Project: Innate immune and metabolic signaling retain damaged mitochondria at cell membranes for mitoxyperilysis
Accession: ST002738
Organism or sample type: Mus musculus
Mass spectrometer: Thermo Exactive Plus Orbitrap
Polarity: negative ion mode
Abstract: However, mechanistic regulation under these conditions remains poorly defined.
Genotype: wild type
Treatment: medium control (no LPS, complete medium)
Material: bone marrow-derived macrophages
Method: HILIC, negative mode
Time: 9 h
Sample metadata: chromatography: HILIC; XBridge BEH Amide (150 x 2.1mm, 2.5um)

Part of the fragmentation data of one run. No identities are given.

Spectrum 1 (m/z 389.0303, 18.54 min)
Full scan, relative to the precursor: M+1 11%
mass/charge, Relative intensity [%]
59.0133, 86
60.0167, 8
61.0176, 20
141.0171, 100
142.0204, 21
143.0212, 55

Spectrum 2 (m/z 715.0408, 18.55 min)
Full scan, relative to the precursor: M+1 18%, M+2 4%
mass/charge, Relative intensity [%]
59.0133, 14
141.0171, 100
223.0201, 6

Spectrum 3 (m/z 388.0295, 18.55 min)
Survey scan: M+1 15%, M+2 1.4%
mass/charge, Relative intensity [%]
59.0133, 81
60.0166, 19
141.0171, 100
142.0204, 61

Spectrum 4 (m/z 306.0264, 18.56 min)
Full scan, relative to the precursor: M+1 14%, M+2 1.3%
mass/charge, Relative intensity [%]
59.0133, 100
60.0166, 33
141.0171, 40
142.0204, 37

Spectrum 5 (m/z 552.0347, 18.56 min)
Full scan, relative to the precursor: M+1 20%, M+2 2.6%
mass/charge, Relative intensity [%]
59.0133, 28
60.0166, 4
141.0171, 100
142.0204, 38

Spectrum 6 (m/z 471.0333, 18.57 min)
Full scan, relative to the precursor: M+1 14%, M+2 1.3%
mass/charge, Relative intensity [%]
59.0133, 55
60.0166, 5
61.0176, 9
141.0171, 100
142.0203, 19
143.0212, 40

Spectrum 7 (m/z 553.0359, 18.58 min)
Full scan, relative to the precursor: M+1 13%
mass/charge, Relative intensity [%]
59.0133, 29
60.0166, 3
61.0175, 4
141.0171, 100
142.0203, 19
143.0211, 29

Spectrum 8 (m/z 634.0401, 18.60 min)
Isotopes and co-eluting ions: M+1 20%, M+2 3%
mass/charge, Relative intensity [%]
59.0133, 23
60.0166, 3
141.0171, 100
142.0203, 32
223.0200, 3

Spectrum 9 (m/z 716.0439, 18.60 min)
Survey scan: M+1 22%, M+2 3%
mass/charge, Relative intensity [%]
59.0133, 16
141.0171, 100
142.0203, 27
223.0201, 5
224.0235, 3

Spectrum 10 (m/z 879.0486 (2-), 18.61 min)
mass/charge, Relative intensity [%]
141.0171, 100
223.0202, 27
305.0233, 17
386.9432, 6
468.9463, 5

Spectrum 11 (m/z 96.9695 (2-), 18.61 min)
mass/charge, Relative intensity [%]
59.0133, 2
78.9588, 100
96.9696, 22

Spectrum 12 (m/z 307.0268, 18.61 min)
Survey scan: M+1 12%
mass/charge, Relative intensity [%]
59.0133, 100
60.0166, 11
61.0176, 29
141.0171, 37
142.0203, 7
143.0212, 33
225.0497, 4

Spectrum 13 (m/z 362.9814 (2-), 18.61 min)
mass/charge, Relative intensity [%]
59.0133, 6
78.9588, 19
116.9725, 100
141.0170, 8

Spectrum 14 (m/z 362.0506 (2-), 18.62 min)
mass/charge, Relative intensity [%]
78.9588, 100
96.9696, 10
150.0422, 4
211.0014, 7
362.0514, 2

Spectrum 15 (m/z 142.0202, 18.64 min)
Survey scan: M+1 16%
mass/charge, Relative intensity [%]
59.0133, 100
60.0167, 94

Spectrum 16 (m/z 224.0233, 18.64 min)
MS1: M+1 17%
mass/charge, Relative intensity [%]
59.0133, 100
60.0166, 50
141.0170, 12
142.0203, 23

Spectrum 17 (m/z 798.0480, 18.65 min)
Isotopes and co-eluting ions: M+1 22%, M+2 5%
mass/charge, Relative intensity [%]
59.0133, 15
141.0171, 100
142.0203, 25
223.0201, 7
224.0236, 3

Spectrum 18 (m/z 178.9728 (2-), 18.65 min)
mass/charge, Relative intensity [%]
59.0133, 3
78.9588, 22
96.9696, 100

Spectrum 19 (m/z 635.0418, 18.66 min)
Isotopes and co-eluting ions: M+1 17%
mass/charge, Relative intensity [%]
59.0133, 24
60.0166, 2
61.0175, 3
141.0171, 100
142.0203, 18
143.0211, 26
223.0200, 3

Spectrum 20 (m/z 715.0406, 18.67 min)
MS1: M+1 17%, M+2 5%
mass/charge, Relative intensity [%]
59.0133, 15
141.0170, 100
223.0201, 6

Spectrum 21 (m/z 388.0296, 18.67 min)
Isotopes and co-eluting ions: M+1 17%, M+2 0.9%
mass/charge, Relative intensity [%]
59.0133, 83
60.0166, 20
141.0171, 100
142.0204, 65

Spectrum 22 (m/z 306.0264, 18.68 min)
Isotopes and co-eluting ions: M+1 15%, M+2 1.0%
mass/charge, Relative intensity [%]
59.0133, 100
60.0166, 31
141.0171, 39
142.0204, 36
143.0464, 2

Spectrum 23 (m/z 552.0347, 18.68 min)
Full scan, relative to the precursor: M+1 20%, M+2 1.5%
mass/charge, Relative intensity [%]
59.0133, 29
60.0166, 4
141.0171, 100
142.0204, 38

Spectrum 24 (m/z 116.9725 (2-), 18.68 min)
mass/charge, Relative intensity [%]
59.0133, 100
71.0498, 2
73.0291, 21
116.9726, 11

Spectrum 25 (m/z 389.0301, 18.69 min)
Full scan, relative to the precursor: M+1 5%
mass/charge, Relative intensity [%]
59.0133, 85
60.0167, 8
61.0176, 19
141.0171, 100
142.0204, 21
143.0212, 51

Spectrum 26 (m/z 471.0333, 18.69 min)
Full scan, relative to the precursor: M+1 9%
mass/charge, Relative intensity [%]
59.0133, 52
60.0166, 5
61.0176, 9
141.0171, 100
142.0204, 20
143.0212, 39

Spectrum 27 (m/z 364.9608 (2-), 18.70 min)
mass/charge, Relative intensity [%]
59.0133, 15
78.9588, 25
118.9696, 19
141.0171, 7
200.9548, 100
282.9578, 2

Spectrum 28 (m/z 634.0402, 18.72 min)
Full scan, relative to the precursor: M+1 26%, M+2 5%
mass/charge, Relative intensity [%]
59.0133, 24
60.0166, 3
141.0171, 100
142.0204, 31
223.0201, 3

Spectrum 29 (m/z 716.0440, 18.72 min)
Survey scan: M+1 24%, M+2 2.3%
mass/charge, Relative intensity [%]
59.0133, 16
141.0171, 100
142.0203, 28
223.0201, 5
224.0235, 3

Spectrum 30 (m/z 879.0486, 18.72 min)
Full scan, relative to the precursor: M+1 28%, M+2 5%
mass/charge, Relative intensity [%]
141.0171, 100
223.0201, 11
305.0232, 3
386.9431, 3

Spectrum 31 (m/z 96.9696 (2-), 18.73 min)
mass/charge, Relative intensity [%]
59.0133, 3
78.9588, 100
96.9696, 22

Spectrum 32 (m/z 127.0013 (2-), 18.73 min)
mass/charge, Relative intensity [%]
59.0133, 100
91.6330, 3

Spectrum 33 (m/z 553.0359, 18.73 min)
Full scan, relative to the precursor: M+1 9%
mass/charge, Relative intensity [%]
59.0133, 30
60.0166, 3
61.0175, 4
141.0171, 100
142.0204, 21
143.0212, 30

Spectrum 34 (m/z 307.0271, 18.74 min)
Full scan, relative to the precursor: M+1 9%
mass/charge, Relative intensity [%]
59.0133, 100
60.0167, 10
61.0176, 31
141.0171, 33
142.0203, 7
143.0212, 30
225.0496, 4

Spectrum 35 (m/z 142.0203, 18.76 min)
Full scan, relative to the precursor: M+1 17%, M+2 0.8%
mass/charge, Relative intensity [%]
59.0133, 100
60.0167, 98

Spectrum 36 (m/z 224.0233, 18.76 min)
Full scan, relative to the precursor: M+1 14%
mass/charge, Relative intensity [%]
59.0133, 100
60.0167, 51
141.0171, 12
142.0204, 23

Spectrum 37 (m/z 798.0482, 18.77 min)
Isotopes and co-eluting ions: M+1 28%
mass/charge, Relative intensity [%]
59.0133, 15
141.0171, 100
142.0204, 24
223.0202, 7
224.0236, 3

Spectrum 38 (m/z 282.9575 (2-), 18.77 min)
mass/charge, Relative intensity [%]
59.0133, 42
78.9588, 100
118.9696, 8
141.0170, 3
167.0440, 5
168.0280, 9
200.9548, 67

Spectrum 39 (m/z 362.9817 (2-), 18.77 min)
mass/charge, Relative intensity [%]
59.0133, 7
78.9588, 8
116.9726, 100
141.0171, 9

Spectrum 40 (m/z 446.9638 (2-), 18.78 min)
mass/charge, Relative intensity [%]
59.0133, 12
78.9587, 9
118.9696, 23
141.0171, 9
200.9548, 100
282.9579, 21
304.9399, 2

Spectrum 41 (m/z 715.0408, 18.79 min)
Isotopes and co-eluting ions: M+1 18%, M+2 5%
mass/charge, Relative intensity [%]
59.0133, 14
141.0170, 100
223.0201, 6

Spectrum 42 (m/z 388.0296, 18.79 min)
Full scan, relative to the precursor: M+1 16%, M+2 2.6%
mass/charge, Relative intensity [%]
59.0133, 84
60.0166, 19
141.0171, 100
142.0204, 63

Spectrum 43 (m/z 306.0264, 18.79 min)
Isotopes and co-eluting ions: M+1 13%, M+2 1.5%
mass/charge, Relative intensity [%]
59.0133, 100
60.0166, 33
141.0171, 40
142.0204, 36

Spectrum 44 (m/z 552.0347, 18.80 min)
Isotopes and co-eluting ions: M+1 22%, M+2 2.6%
mass/charge, Relative intensity [%]
59.0133, 29
60.0166, 5
141.0171, 100
142.0204, 38

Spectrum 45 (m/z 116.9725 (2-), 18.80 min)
mass/charge, Relative intensity [%]
59.0133, 100
73.0292, 20
74.9616, 2
116.9726, 9

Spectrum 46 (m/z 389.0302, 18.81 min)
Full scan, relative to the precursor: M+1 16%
mass/charge, Relative intensity [%]
59.0133, 85
60.0167, 9
61.0176, 19
141.0171, 100
142.0204, 20
143.0212, 54

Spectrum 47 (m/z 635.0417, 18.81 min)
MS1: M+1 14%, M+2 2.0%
mass/charge, Relative intensity [%]
59.0133, 25
61.0176, 2
141.0171, 100
142.0204, 18
143.0212, 25
223.0203, 3

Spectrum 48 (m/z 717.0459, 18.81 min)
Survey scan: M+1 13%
mass/charge, Relative intensity [%]
59.0133, 17
141.0171, 100
142.0204, 18
143.0212, 18
223.0202, 4
225.0247, 2

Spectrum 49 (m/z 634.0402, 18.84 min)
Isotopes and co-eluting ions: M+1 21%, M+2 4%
mass/charge, Relative intensity [%]
59.0133, 23
60.0166, 3
141.0171, 100
142.0203, 32
223.0201, 3

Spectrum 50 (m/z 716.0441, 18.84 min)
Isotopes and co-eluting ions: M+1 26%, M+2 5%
mass/charge, Relative intensity [%]
59.0133, 16
141.0171, 100
142.0203, 27
223.0201, 5
224.0235, 3

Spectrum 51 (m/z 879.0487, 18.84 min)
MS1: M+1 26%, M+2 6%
mass/charge, Relative intensity [%]
141.0170, 100
223.0201, 12
305.0230, 3
386.9430, 3

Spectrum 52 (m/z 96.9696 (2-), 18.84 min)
mass/charge, Relative intensity [%]
59.0133, 2
78.9588, 100
96.9696, 22

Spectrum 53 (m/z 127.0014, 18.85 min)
mass/charge, Relative intensity [%]
59.0133, 100
83.0501, 2

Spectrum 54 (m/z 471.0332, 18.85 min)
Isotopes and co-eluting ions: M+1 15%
mass/charge, Relative intensity [%]
59.0133, 53
60.0166, 5
61.0175, 9
141.0171, 100
142.0203, 21
143.0211, 41

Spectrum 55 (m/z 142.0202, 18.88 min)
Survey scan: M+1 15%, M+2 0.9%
mass/charge, Relative intensity [%]
59.0133, 100
60.0167, 98

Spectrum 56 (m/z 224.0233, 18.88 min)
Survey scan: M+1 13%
mass/charge, Relative intensity [%]
59.0133, 100
60.0166, 48
141.0171, 11
142.0203, 23

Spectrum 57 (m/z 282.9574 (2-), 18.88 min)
mass/charge, Relative intensity [%]
59.0133, 41
78.9588, 100
118.9696, 8
141.0171, 4
200.9548, 73

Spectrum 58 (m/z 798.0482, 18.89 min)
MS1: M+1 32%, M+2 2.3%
mass/charge, Relative intensity [%]
59.0133, 13
141.0171, 100
142.0204, 23
223.0202, 8
224.0235, 3

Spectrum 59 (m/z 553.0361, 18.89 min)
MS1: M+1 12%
mass/charge, Relative intensity [%]
59.0133, 30
60.0166, 2
61.0175, 3
141.0171, 100
142.0204, 20
143.0212, 31

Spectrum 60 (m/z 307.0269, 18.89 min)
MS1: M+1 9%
mass/charge, Relative intensity [%]
59.0133, 100
60.0167, 9
61.0176, 32
141.0171, 38
142.0203, 9
143.0212, 32

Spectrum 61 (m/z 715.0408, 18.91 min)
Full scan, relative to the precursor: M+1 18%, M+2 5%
mass/charge, Relative intensity [%]
59.0133, 15
141.0170, 100
223.0201, 6

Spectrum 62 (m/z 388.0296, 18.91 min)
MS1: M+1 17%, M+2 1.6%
mass/charge, Relative intensity [%]
59.0133, 81
60.0167, 20
141.0171, 100
142.0204, 64

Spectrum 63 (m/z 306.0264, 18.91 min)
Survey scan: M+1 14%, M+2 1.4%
mass/charge, Relative intensity [%]
59.0133, 100
60.0166, 35
141.0171, 40
142.0204, 37

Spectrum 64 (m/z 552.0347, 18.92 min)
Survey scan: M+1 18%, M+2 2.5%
mass/charge, Relative intensity [%]
59.0133, 27
60.0166, 4
141.0171, 100
142.0204, 37

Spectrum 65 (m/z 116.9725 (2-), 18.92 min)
mass/charge, Relative intensity [%]
59.0133, 100
71.0498, 2
73.0291, 27
116.9726, 12

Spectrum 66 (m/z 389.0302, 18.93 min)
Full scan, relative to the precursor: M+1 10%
mass/charge, Relative intensity [%]
59.0133, 91
60.0166, 9
61.0176, 18
141.0171, 100
142.0204, 21
143.0212, 57

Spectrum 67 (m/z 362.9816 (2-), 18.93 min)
mass/charge, Relative intensity [%]
59.0133, 7
78.9588, 7
116.9726, 100
141.0170, 8

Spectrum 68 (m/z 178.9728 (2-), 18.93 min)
mass/charge, Relative intensity [%]
78.9588, 23
96.9696, 100

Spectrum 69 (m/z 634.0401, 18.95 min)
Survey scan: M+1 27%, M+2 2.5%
mass/charge, Relative intensity [%]
59.0133, 23
60.0166, 3
141.0171, 100
142.0204, 34
223.0201, 3

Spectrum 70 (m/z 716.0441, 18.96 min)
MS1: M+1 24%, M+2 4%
mass/charge, Relative intensity [%]
59.0133, 16
60.0166, 2
141.0171, 100
142.0204, 28
223.0202, 5
224.0236, 2

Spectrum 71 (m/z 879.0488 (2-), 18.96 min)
mass/charge, Relative intensity [%]
141.0171, 100
223.0202, 12
305.0233, 3
386.9431, 3

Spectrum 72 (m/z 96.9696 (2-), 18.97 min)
mass/charge, Relative intensity [%]
59.0133, 3
78.9588, 100
96.9696, 22

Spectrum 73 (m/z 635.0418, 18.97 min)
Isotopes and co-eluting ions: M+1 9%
mass/charge, Relative intensity [%]
59.0133, 26
60.0166, 3
61.0176, 3
141.0171, 100
142.0204, 19
143.0212, 24
223.0202, 3

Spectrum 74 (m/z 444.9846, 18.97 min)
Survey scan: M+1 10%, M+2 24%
mass/charge, Relative intensity [%]
59.0133, 7
78.9589, 2
116.9726, 100
141.0171, 13
200.9549, 4

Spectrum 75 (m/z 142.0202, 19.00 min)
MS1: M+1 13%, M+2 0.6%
mass/charge, Relative intensity [%]
59.0133, 100
60.0166, 97

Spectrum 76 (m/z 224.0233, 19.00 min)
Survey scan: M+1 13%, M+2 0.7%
mass/charge, Relative intensity [%]
59.0133, 100
60.0167, 52
141.0171, 12
142.0203, 23

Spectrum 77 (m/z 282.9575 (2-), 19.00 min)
mass/charge, Relative intensity [%]
59.0133, 45
78.9588, 100
118.9696, 7
141.0171, 4
200.9548, 76

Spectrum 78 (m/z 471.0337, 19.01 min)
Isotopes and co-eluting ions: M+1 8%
mass/charge, Relative intensity [%]
59.0133, 56
60.0166, 4
61.0176, 9
141.0171, 100
142.0203, 19
143.0212, 40
329.0967, 4

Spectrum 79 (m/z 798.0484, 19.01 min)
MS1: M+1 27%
mass/charge, Relative intensity [%]
59.0133, 14
141.0171, 100
142.0203, 25
223.0201, 7
224.0235, 3

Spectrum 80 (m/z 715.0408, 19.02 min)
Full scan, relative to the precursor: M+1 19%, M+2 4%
mass/charge, Relative intensity [%]
59.0133, 14
141.0171, 100
223.0202, 6

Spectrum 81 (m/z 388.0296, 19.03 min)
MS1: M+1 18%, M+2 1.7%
mass/charge, Relative intensity [%]
59.0133, 84
60.0166, 21
141.0171, 100
142.0204, 66

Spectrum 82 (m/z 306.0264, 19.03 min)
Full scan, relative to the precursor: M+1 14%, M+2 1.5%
mass/charge, Relative intensity [%]
59.0133, 100
60.0167, 31
141.0171, 40
142.0204, 40
143.0465, 2

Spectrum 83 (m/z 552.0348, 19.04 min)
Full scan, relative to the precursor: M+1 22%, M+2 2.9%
mass/charge, Relative intensity [%]
59.0133, 27
60.0166, 4
141.0171, 100
142.0204, 38

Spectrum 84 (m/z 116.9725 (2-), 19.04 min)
mass/charge, Relative intensity [%]
59.0133, 100
73.0291, 19
74.9615, 2
116.9727, 4

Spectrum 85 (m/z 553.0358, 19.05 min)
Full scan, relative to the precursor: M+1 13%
mass/charge, Relative intensity [%]
59.0133, 31
60.0166, 3
61.0176, 3
100.0403, 2
101.0244, 2
141.0171, 100
142.0203, 18
143.0212, 30
307.1153, 3
329.0968, 9

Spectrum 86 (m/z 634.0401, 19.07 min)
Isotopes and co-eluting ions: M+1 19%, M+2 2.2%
mass/charge, Relative intensity [%]
59.0133, 23
60.0166, 3
141.0171, 100
142.0204, 33
223.0201, 3

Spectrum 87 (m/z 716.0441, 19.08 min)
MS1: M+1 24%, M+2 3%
mass/charge, Relative intensity [%]
59.0133, 16
141.0171, 100
142.0203, 28
223.0201, 5
224.0235, 2

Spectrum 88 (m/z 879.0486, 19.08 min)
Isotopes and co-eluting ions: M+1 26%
mass/charge, Relative intensity [%]
141.0171, 100
223.0202, 11
305.0232, 3
386.9431, 4

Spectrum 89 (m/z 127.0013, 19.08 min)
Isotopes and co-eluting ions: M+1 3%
mass/charge, Relative intensity [%]
59.0133, 100
83.0501, 2

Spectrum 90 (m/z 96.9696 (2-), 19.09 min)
mass/charge, Relative intensity [%]
59.0133, 2
78.9588, 100
96.9696, 22

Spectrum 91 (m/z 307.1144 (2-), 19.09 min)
mass/charge, Relative intensity [%]
59.0133, 100
61.0176, 14
71.0135, 10
86.0246, 16
89.0243, 14
100.0404, 46
101.0244, 26
119.0350, 11
141.0171, 19
143.0211, 15

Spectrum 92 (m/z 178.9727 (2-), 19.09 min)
mass/charge, Relative intensity [%]
78.9588, 22
96.9696, 100

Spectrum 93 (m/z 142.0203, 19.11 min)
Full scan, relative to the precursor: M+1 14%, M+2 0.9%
mass/charge, Relative intensity [%]
59.0133, 100
60.0167, 97

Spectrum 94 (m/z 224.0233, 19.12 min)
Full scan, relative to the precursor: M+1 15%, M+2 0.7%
mass/charge, Relative intensity [%]
59.0133, 100
60.0167, 49
141.0171, 11
142.0204, 20

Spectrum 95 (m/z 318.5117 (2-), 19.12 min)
mass/charge, Relative intensity [%]
78.9588, 100
96.9696, 41
134.0473, 72
154.9964, 7
158.9255, 26
174.9803, 10
192.9909, 7
211.0014, 12
272.9569, 8
290.9677, 12

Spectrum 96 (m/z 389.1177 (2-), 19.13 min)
mass/charge, Relative intensity [%]
59.0133, 100
61.0176, 13
86.0246, 20
100.0404, 37
101.0244, 28
119.0350, 17
141.0171, 81
142.0203, 17
143.0212, 42
329.0968, 18

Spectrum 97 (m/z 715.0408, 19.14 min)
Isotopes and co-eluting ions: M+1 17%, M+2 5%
mass/charge, Relative intensity [%]
59.0133, 15
141.0171, 100
223.0201, 6

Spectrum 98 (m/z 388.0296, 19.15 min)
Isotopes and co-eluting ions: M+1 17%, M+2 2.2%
mass/charge, Relative intensity [%]
59.0133, 84
60.0166, 21
141.0171, 100
142.0204, 66

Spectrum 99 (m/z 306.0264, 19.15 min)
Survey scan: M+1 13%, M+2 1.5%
mass/charge, Relative intensity [%]
59.0133, 100
60.0167, 32
141.0171, 39
142.0204, 40
143.0463, 3

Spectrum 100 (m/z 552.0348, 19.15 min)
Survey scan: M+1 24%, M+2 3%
mass/charge, Relative intensity [%]
59.0133, 29
60.0166, 5
141.0171, 100
142.0204, 40
